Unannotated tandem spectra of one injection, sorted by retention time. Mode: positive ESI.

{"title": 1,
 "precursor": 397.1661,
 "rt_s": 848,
 "masses": [91.057, 115.051, 117.070, 118.073, 129.074, 131.080, 141.064, 147.040, 155.097, 179.089, 273.140],
 "heights": [11, 8, 100, 10, 5, 3, 4, 3, 3, 3, 3]}

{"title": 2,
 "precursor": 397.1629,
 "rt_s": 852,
 "masses": [91.053, 115.054, 117.070, 118.073, 129.070, 147.047, 155.086],
 "heights": [14, 6, 100, 10, 4, 3, 3]}

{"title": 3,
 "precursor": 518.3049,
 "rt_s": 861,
 "masses": [86.095, 104.107, 125.013, 184.074, 185.081, 221.123, 500.323],
 "heights": [5, 52, 4, 100, 4, 4, 8]}

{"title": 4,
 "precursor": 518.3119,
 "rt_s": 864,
 "masses": [81.075, 104.107, 105.107, 184.073, 258.106, 500.322],
 "heights": [6, 66, 6, 100, 8, 9]}

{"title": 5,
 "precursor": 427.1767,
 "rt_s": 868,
 "masses": [91.055, 105.069, 115.054, 117.069, 118.074, 129.065, 137.061, 163.073, 165.075, 175.076, 177.101, 189.088, 219.116, 245.078, 251.110, 253.099, 291.097, 409.196],
 "heights": [45, 5, 5, 100, 8, 5, 12, 5, 6, 5, 6, 6, 7, 6, 5, 5, 5, 5]}

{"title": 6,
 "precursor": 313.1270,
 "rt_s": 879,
 "masses": [65.034, 81.069, 91.054, 92.058, 117.035, 133.096, 145.028, 177.055, 178.055],
 "heights": [4, 4, 100, 9, 6, 6, 23, 39, 6]}

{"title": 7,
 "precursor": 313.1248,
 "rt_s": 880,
 "masses": [91.055, 92.056, 95.089, 107.084, 119.084, 145.028, 146.029, 153.078, 177.057],
 "heights": [100, 4, 7, 4, 17, 17, 4, 5, 35]}

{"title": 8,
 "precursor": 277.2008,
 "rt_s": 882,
 "masses": [67.054, 69.069, 77.040, 79.055, 80.056, 81.070, 83.089, 91.055, 93.070, 94.076, 95.085, 105.068, 105.102, 107.085, 109.104, 119.082, 121.103, 133.099, 135.071, 135.117, 143.088, 149.133, 157.111, 161.130, 185.133, 211.099],
 "heights": [29, 22, 12, 76, 10, 48, 6, 37, 100, 18, 17, 19, 6, 57, 6, 20, 49, 13, 6, 27, 6, 12, 7, 9, 6, 6]}

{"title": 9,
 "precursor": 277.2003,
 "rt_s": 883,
 "masses": [67.052, 69.071, 77.038, 79.054, 80.057, 81.070, 82.075, 83.086, 91.055, 93.071, 94.073, 95.085, 105.071, 107.087, 109.104, 117.069, 119.088, 121.100, 123.115, 131.086, 133.102, 135.117, 136.122, 147.117, 149.132, 159.123, 161.128, 275.196],
 "heights": [21, 14, 11, 51, 5, 28, 4, 12, 24, 100, 11, 16, 13, 46, 7, 5, 14, 52, 5, 7, 18, 28, 6, 6, 7, 5, 8, 4]}

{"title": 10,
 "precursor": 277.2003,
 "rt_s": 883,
 "masses": [53.043, 67.054, 69.070, 77.039, 79.054, 80.058, 81.069, 83.085, 91.055, 92.059, 93.070, 94.072, 95.057, 95.085, 97.104, 105.071, 107.088, 109.102, 119.083, 121.101, 122.100, 133.100, 135.115, 136.122, 137.123, 145.106, 147.118, 149.132],
 "heights": [4, 24, 8, 12, 86, 5, 26, 4, 23, 6, 100, 13, 5, 35, 4, 14, 41, 11, 9, 36, 6, 10, 35, 7, 4, 4, 5, 13]}

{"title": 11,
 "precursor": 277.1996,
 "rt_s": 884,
 "masses": [67.054, 68.054, 69.070, 77.038, 79.054, 80.057, 81.070, 83.085, 91.054, 93.069, 94.073, 95.048, 95.085, 97.063, 97.102, 105.070, 107.086, 109.103, 117.069, 119.085, 121.101, 122.106, 133.101, 135.116, 147.117, 149.135, 159.117, 185.130],
 "heights": [14, 4, 11, 7, 53, 3, 26, 8, 23, 100, 6, 3, 14, 4, 4, 11, 38, 9, 3, 12, 22, 3, 11, 26, 5, 7, 4, 3]}

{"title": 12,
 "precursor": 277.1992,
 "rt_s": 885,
 "masses": [67.054, 69.070, 77.038, 78.039, 79.055, 80.058, 81.070, 83.085, 85.063, 91.054, 93.070, 94.068, 95.085, 96.093, 97.067, 97.099, 105.069, 107.085, 108.087, 109.100, 119.084, 121.103, 125.093, 133.101, 135.118, 147.116, 149.132, 163.148],
 "heights": [17, 16, 15, 3, 60, 4, 24, 5, 3, 22, 100, 4, 18, 3, 3, 3, 12, 29, 3, 8, 9, 32, 3, 5, 30, 3, 6, 3]}

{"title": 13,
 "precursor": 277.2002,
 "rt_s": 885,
 "masses": [67.054, 69.069, 77.039, 79.054, 80.055, 81.070, 83.089, 91.054, 93.070, 94.074, 95.086, 97.100, 105.044, 105.070, 107.085, 108.087, 109.100, 119.084, 121.101, 129.069, 131.084, 133.102, 135.116, 136.118, 145.101, 147.119, 149.131, 235.167],
 "heights": [17, 13, 8, 66, 3, 20, 4, 19, 100, 10, 16, 4, 3, 18, 43, 3, 16, 9, 25, 4, 5, 6, 32, 4, 4, 3, 13, 3]}

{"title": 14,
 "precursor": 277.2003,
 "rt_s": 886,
 "masses": [67.055, 69.069, 71.048, 77.038, 79.054, 80.057, 81.069, 83.085, 85.067, 91.054, 93.069, 94.074, 95.085, 97.102, 105.072, 107.086, 108.087, 109.100, 119.086, 121.100, 122.104, 133.103, 135.118, 136.123, 143.083, 147.118, 149.133],
 "heights": [14, 13, 2, 8, 48, 5, 23, 7, 3, 23, 100, 4, 19, 3, 9, 32, 5, 6, 6, 29, 3, 6, 23, 3, 3, 4, 4]}

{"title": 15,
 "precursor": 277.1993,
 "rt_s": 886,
 "masses": [65.040, 67.054, 69.069, 71.048, 77.039, 79.055, 80.057, 81.069, 83.086, 91.054, 93.070, 94.072, 95.086, 97.065, 101.059, 105.071, 107.087, 108.088, 109.099, 117.069, 119.083, 121.100, 131.086, 133.101, 135.116, 136.117, 147.117, 149.134],
 "heights": [2, 18, 8, 3, 13, 49, 6, 22, 5, 24, 100, 5, 20, 4, 2, 12, 46, 5, 12, 2, 10, 32, 3, 10, 26, 3, 5, 9]}

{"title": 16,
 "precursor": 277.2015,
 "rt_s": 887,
 "masses": [67.053, 69.069, 77.040, 79.053, 80.058, 81.070, 82.069, 83.046, 83.084, 85.063, 91.055, 93.070, 94.074, 95.086, 105.069, 106.074, 107.086, 109.101, 110.103, 119.085, 121.100, 133.102, 135.117, 136.121, 147.115, 149.133, 163.147, 171.115],
 "heights": [15, 12, 8, 63, 5, 31, 3, 3, 7, 3, 22, 100, 9, 21, 11, 3, 42, 13, 3, 9, 29, 5, 22, 3, 3, 7, 3, 3]}

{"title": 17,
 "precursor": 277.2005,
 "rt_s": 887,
 "masses": [67.054, 69.069, 77.038, 79.054, 80.058, 81.070, 83.047, 83.084, 91.053, 93.070, 94.075, 95.086, 96.087, 97.099, 105.068, 107.085, 109.102, 119.082, 120.089, 121.101, 123.114, 131.081, 131.100, 133.102, 135.116, 136.114, 147.115, 149.131],
 "heights": [21, 8, 12, 54, 4, 31, 5, 5, 24, 100, 6, 19, 4, 4, 17, 46, 9, 12, 3, 27, 3, 3, 3, 9, 25, 4, 7, 7]}

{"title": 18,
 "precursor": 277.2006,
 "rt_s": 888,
 "masses": [67.054, 69.070, 71.047, 73.064, 77.037, 79.054, 80.056, 81.069, 82.074, 83.086, 91.054, 93.070, 94.071, 95.086, 97.100, 105.071, 107.086, 108.093, 109.100, 117.072, 119.086, 120.089, 121.102, 133.100, 135.117, 136.118, 149.134, 161.129],
 "heights": [20, 13, 3, 3, 12, 63, 4, 23, 3, 6, 25, 100, 9, 19, 4, 11, 37, 4, 10, 3, 5, 3, 24, 6, 23, 3, 7, 3]}

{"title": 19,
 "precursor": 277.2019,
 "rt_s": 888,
 "masses": [67.054, 69.070, 77.038, 79.054, 81.069, 81.098, 83.083, 91.055, 92.055, 93.070, 94.075, 95.086, 97.104, 105.069, 107.085, 108.090, 108.123, 109.103, 119.086, 121.102, 122.104, 123.079, 133.102, 135.115, 136.112, 147.114, 149.132, 150.139],
 "heights": [15, 8, 14, 66, 30, 3, 7, 19, 4, 100, 7, 20, 4, 13, 56, 10, 3, 7, 8, 35, 3, 3, 9, 23, 3, 4, 9, 3]}

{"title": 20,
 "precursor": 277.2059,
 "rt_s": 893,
 "masses": [67.054, 69.071, 77.039, 77.100, 79.053, 80.059, 81.069, 83.087, 85.066, 91.054, 93.070, 94.072, 95.088, 96.086, 105.071, 107.084, 109.064, 109.105, 119.087, 121.101, 122.109, 133.101, 135.116, 136.119, 147.113],
 "heights": [21, 8, 13, 5, 69, 6, 19, 5, 5, 36, 100, 6, 26, 5, 22, 56, 6, 9, 5, 36, 7, 9, 20, 5, 6]}

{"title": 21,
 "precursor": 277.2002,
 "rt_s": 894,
 "masses": [67.053, 69.071, 77.038, 79.054, 80.056, 81.068, 91.054, 93.069, 94.077, 95.085, 105.075, 107.086, 109.103, 119.082, 119.102, 121.101, 122.103, 122.126, 123.114, 133.107, 135.119, 143.083, 145.106, 147.119, 149.133, 161.131, 163.146, 175.106],
 "heights": [19, 7, 23, 81, 3, 27, 32, 100, 4, 19, 11, 40, 5, 4, 8, 33, 4, 5, 4, 6, 18, 3, 4, 3, 4, 6, 4, 3]}

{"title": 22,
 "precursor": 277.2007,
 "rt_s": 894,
 "masses": [65.037, 67.054, 69.069, 77.041, 79.054, 81.069, 83.083, 85.064, 91.054, 92.062, 93.070, 94.071, 95.088, 105.069, 107.085, 108.088, 109.099, 119.089, 120.091, 121.101, 122.106, 131.082, 133.099, 135.115, 136.117, 145.107, 147.116, 149.129],
 "heights": [4, 15, 8, 5, 66, 27, 9, 3, 26, 5, 100, 6, 11, 12, 36, 3, 9, 3, 3, 26, 6, 3, 4, 18, 3, 3, 6, 3]}

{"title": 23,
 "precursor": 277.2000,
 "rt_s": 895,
 "masses": [65.041, 67.053, 68.055, 69.071, 77.038, 79.055, 80.058, 81.069, 83.087, 91.053, 93.070, 94.073, 95.085, 97.101, 105.069, 107.086, 108.087, 109.101, 117.071, 119.085, 121.101, 133.100, 135.118, 144.099, 147.119, 149.134, 161.134, 163.157],
 "heights": [3, 14, 4, 10, 14, 59, 3, 24, 8, 34, 100, 5, 23, 3, 12, 38, 6, 11, 3, 10, 29, 10, 35, 3, 8, 6, 3, 3]}

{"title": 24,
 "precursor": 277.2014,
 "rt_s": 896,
 "masses": [67.055, 69.070, 77.039, 79.054, 80.052, 81.069, 82.074, 83.085, 91.053, 93.070, 94.072, 95.054, 95.087, 97.066, 105.068, 107.086, 108.087, 109.101, 110.102, 111.089, 119.083, 121.101, 122.105, 123.114, 133.103, 135.117, 145.112, 149.132],
 "heights": [16, 13, 8, 57, 3, 22, 3, 5, 32, 100, 4, 3, 23, 3, 8, 31, 5, 11, 3, 3, 5, 28, 3, 4, 8, 18, 3, 9]}

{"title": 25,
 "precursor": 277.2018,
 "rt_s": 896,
 "masses": [65.040, 67.054, 69.070, 71.047, 77.037, 79.054, 80.056, 81.070, 83.084, 91.055, 93.070, 93.112, 94.074, 95.048, 95.085, 97.101, 105.069, 107.086, 108.089, 109.101, 117.068, 119.086, 121.100, 133.102, 135.116, 147.119, 149.130, 277.205],
 "heights": [5, 16, 11, 3, 14, 60, 5, 33, 4, 22, 100, 4, 4, 3, 24, 4, 16, 37, 7, 12, 3, 9, 33, 12, 29, 5, 8, 5]}

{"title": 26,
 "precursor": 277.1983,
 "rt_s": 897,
 "masses": [67.053, 69.070, 77.037, 79.054, 80.053, 81.070, 83.087, 87.077, 91.055, 92.057, 93.070, 94.074, 95.086, 96.091, 105.070, 107.085, 108.087, 109.102, 119.091, 121.063, 121.100, 123.117, 131.085, 133.103, 135.117, 136.123, 147.122, 149.134],
 "heights": [21, 10, 9, 39, 3, 27, 4, 2, 24, 3, 100, 4, 20, 2, 12, 32, 5, 7, 4, 3, 19, 3, 2, 4, 21, 3, 3, 3]}

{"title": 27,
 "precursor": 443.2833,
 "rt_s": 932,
 "masses": [69.033, 69.070, 79.055, 81.069, 83.048, 85.028, 87.044, 93.070, 95.085, 99.044, 103.039, 107.088, 109.099, 111.043, 121.102, 123.118, 129.055, 135.116, 147.066, 147.120, 149.130, 163.148, 165.075, 181.083, 243.210, 261.225, 262.244, 279.238],
 "heights": [69, 7, 10, 33, 30, 19, 14, 12, 27, 25, 8, 9, 22, 52, 16, 12, 100, 16, 33, 14, 11, 9, 23, 14, 13, 47, 8, 14]}

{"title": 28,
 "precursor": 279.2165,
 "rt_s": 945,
 "masses": [67.054, 68.061, 69.072, 71.048, 79.053, 80.059, 81.069, 82.073, 93.068, 95.085, 98.100, 107.088, 109.103, 121.101, 127.075, 130.067, 135.116, 197.097],
 "heights": [58, 4, 9, 4, 11, 4, 100, 5, 14, 52, 5, 6, 16, 9, 6, 4, 9, 4]}

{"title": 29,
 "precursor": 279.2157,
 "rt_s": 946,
 "masses": [65.037, 67.054, 69.070, 71.046, 79.054, 81.042, 81.070, 82.076, 83.093, 93.070, 95.086, 107.090, 109.065, 109.103, 113.056, 121.103, 123.116, 124.136, 131.089, 133.100, 135.113, 137.131, 146.108, 151.143, 237.197],
 "heights": [5, 89, 5, 4, 15, 5, 100, 7, 4, 12, 67, 5, 4, 16, 5, 6, 16, 6, 6, 5, 6, 7, 5, 7, 4]}

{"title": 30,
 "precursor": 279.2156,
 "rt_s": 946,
 "masses": [65.038, 67.054, 68.056, 69.067, 77.045, 79.057, 81.070, 82.073, 91.054, 93.070, 95.086, 96.090, 97.101, 105.068, 107.086, 109.103, 119.085, 121.099, 123.120, 133.098, 135.086, 135.120, 145.105, 149.128, 159.115, 195.143],
 "heights": [9, 100, 5, 4, 5, 6, 95, 7, 3, 10, 92, 6, 4, 4, 11, 26, 4, 9, 4, 4, 4, 4, 6, 8, 4, 5]}

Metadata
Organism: Eremophila caerulea
Mass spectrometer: micrOTOF-Q II
Setting: eremean
Material: leaf extract
Phylogenetic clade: h3
Data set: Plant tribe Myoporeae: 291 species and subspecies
